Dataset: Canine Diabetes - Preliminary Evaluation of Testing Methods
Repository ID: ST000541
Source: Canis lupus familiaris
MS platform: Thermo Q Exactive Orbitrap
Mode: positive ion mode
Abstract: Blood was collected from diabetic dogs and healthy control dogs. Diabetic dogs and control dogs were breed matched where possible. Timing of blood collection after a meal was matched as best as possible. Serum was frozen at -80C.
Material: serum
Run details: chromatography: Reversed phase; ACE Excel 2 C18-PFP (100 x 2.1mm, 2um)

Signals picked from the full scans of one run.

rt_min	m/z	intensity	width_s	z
5.88	132.475	1.6e7	4	3
5.89	395.410	2.3e6	5	1
5.92	229.154	7.4e6	3	1
5.95	182.985	2.9e6	77	-
5.98	202.180	1.8e6	2	1
5.99	174.123	3.3e6	3	1
6.08	291.069	2.8e6	3	1
6.08	137.046	3.4e7	2	1
6.08	269.087	1.9e7	2	1
6.08	99.531	6.8e6	149	-
6.12	234.115	6.0e6	3	1
6.12	130.050	2.5e6	3	1
6.21	81.520	2.5e6	22	-
6.21	125.986	4.3e6	424	-
6.22	284.098	6.2e6	2	1
6.22	152.056	2.1e6	2	1
6.22	306.080	3.7e6	2	1
6.22	172.106	2.7e7	3	1
6.22	126.101	3.1e6	3	-
6.22	103.054	2.0e6	3	1
6.23	166.086	6.3e8	3	1
6.23	120.081	8.6e7	3	1
6.23	83.060	7.1e6	6	1
6.23	149.059	4.2e6	3	1
6.23	188.068	4.0e6	3	1
6.23	131.049	2.6e6	3	1
6.27	79.018	1.5e6	25	-
6.34	140.045	1.4e7	2	1
6.34	256.092	2.1e6	2	1
6.38	212.091	1.0e7	2	1
6.47	192.065	2.9e6	2	1
6.48	209.092	3.1e7	2	1
6.48	140.068	1.5e6	25	-
6.49	202.143	2.2e6	2	1
6.62	220.117	1.6e6	2	1
6.62	158.081	1.7e6	8	1
6.64	217.104	3.7e6	2	1
6.64	195.122	2.5e6	2	1
6.68	218.138	4.9e6	2	1
6.71	146.117	1.6e7	2	1
6.72	202.143	6.7e6	2	1
6.74	81.520	4.2e6	31	-
6.80	81.520	4.3e6	3	-
6.83	189.102	2.0e6	2	1
6.84	177.102	2.0e7	2	1
6.84	160.075	1.8e7	2	1
6.92	81.520	4.9e6	10	-
6.93	130.065	3.5e7	2	1
6.96	189.102	7.5e6	2	1
6.99	81.520	5.0e6	1	-
7.02	81.520	5.0e6	2	-
7.06	261.130	1.8e6	2	1
7.06	239.148	1.6e6	2	1
7.07	114.091	4.9e6	3	1
7.07	210.076	2.7e6	2	1
7.09	81.520	5.4e6	3	-
7.10	160.096	1.7e6	2	1
7.12	81.520	5.6e6	4	-
7.13	161.063	2.0e6	2	1
7.13	178.089	2.0e6	2	1
7.20	134.096	4.3e6	2	1
7.21	81.520	6.2e6	7	-
7.28	158.117	1.9e6	2	1
7.31	144.138	1.7e7	2	1
7.32	305.156	1.6e6	2	1
7.32	300.201	3.0e6	2	1
7.33	150.127	2.2e6	4	1
7.34	261.144	2.9e6	2	1
7.37	81.520	6.5e6	6	-
7.38	236.127	1.6e6	2	1
7.41	81.520	6.6e6	2	-
7.43	240.032	2.1e6	2	1
7.43	202.086	7.3e7	2	1
7.44	224.068	2.2e6	2	1
7.47	81.520	6.9e6	3	-
7.50	146.060	1.5e6	2	1
7.52	218.081	2.2e6	2	1
7.53	344.227	3.2e6	2	1
7.55	90.526	1.9e7	261	-
7.56	174.055	1.8e7	3	1
7.57	146.060	1.9e6	2	1
7.58	81.520	7.1e6	10	-
7.58	171.099	2.9e6	8	-
7.58	149.117	1.6e6	9	-
7.60	229.118	2.8e6	2	1
7.63	208.115	8.7e7	2	1
7.63	191.089	2.0e7	2	1
7.63	412.205	1.7e6	2	1
7.63	289.049	1.5e6	2	-
7.63	163.052	1.5e6	3	2
7.63	205.097	8.8e8	2	1
7.63	188.070	2.2e8	2	1
7.63	227.078	1.1e7	2	1
7.63	409.186	9.3e6	2	1
7.63	159.091	5.7e6	2	1
7.63	130.065	4.3e6	2	1
7.63	146.060	3.7e6	2	1
7.63	117.056	1.8e6	2	1
7.63	118.065	1.7e6	2	1
7.63	144.081	1.6e6	2	1
7.63	160.076	1.6e6	3	1
7.63	132.081	3.0e6	2	1
7.64	118.086	4.0e6	4	1
7.64	167.012	6.1e6	218	1
7.64	83.060	1.5e7	4	-
7.65	111.039	9.6e6	4	-
7.66	140.068	1.6e6	5	1
7.69	190.049	4.8e7	2	1
7.69	225.123	1.5e6	2	1
7.70	98.512	4.1e6	290	-
7.70	388.253	2.8e6	2	1
7.78	138.091	1.5e6	3	1
7.79	81.520	7.6e6	9	-
7.85	432.280	2.1e6	2	1
7.88	198.106	2.1e7	2	1
7.97	247.143	1.5e7	2	1
7.97	269.125	2.5e6	2	1
7.97	305.094	2.5e6	2	1
7.98	476.306	1.7e6	2	1
8.00	246.169	1.9e6	2	1
8.05	174.112	2.7e6	2	1
8.10	220.115	4.5e6	2	1
8.11	217.097	3.2e7	2	1
8.11	144.080	2.7e6	2	1
8.12	246.169	1.9e6	2	1
8.23	174.112	1.5e7	2	1
8.23	147.560	2.8e6	2	1
8.23	128.107	2.3e6	2	1
8.23	132.102	1.9e6	2	1
8.23	156.102	1.9e6	2	1
8.23	234.131	1.9e6	2	1
8.27	194.081	7.6e6	2	1
8.27	157.544	2.0e6	2	2
8.45	206.084	1.4e7	2	1
8.45	163.546	4.0e6	2	2
8.51	134.045	1.7e7	2	1
8.51	149.521	6.8e6	2	1
8.51	178.034	3.4e6	2	1
8.56	148.052	1.5e6	2	-
8.60	251.102	2.0e6	2	1
8.62	138.055	2.7e6	2	1
8.62	120.044	2.3e6	3	1
8.67	212.118	3.7e6	2	1
8.68	167.083	1.2e7	2	1
8.76	163.133	1.7e7	3	1
8.76	185.114	1.4e7	3	1
8.76	180.159	2.0e6	3	1
8.76	107.070	1.7e6	3	1
8.77	208.096	2.0e6	2	1
8.87	233.091	2.4e6	2	1
9.06	178.086	1.5e7	2	1
9.06	132.081	4.3e6	3	1
9.19	247.107	2.1e6	2	1
9.21	352.165	5.0e6	2	1
9.22	155.059	4.0e6	2	2
9.23	188.061	1.8e6	2	2
9.24	206.081	2.0e6	2	1
9.35	213.109	3.7e6	3	1
9.35	191.127	3.5e6	3	1
9.35	220.100	4.0e6	2	1
9.55	89.507	1.5e6	1	-
9.58	200.070	3.5e6	2	1
9.58	214.086	1.9e6	2	1
9.64	104.030	1.6e6	226	-
9.69	81.520	1.0e7	131	-
9.69	102.535	5.5e6	292	-
9.69	89.507	1.5e6	3	-
9.82	89.507	1.5e6	2	-
9.85	176.070	2.1e6	2	1
10.00	153.026	3.3e6	3	-
10.00	182.081	1.1e8	2	1
10.00	173.539	1.4e7	3	2
10.00	136.075	7.0e6	2	1
10.01	83.060	1.6e7	3	1
10.01	226.070	1.3e7	2	1
10.01	165.054	9.1e6	2	1
10.01	180.065	4.2e6	2	1
10.01	245.044	2.1e6	2	2
10.01	162.031	2.0e6	2	2
10.01	151.544	1.8e6	3	2
10.01	516.298	3.4e6	3	1
10.01	498.287	2.4e6	3	1
10.01	533.324	2.2e6	3	1
10.26	94.045	1.9e6	307	-
10.33	188.070	5.2e6	2	1
10.33	216.606	2.3e6	2	2
10.33	335.221	2.6e6	2	1
10.33	353.231	2.5e6	2	1
10.36	102.034	6.6e7	227	-
10.36	122.547	1.0e7	254	-
10.36	81.520	1.0e7	85	-
10.55	244.190	4.9e6	2	1
10.55	226.179	1.7e6	2	1
10.55	190.086	6.2e6	2	1
10.56	188.070	1.7e6	2	1
10.59	427.265	1.7e6	2	1
10.70	277.143	2.9e6	2	1
10.83	500.303	2.3e6	4	1
10.87	126.554	2.6e6	2	-
10.87	130.086	1.8e7	2	1
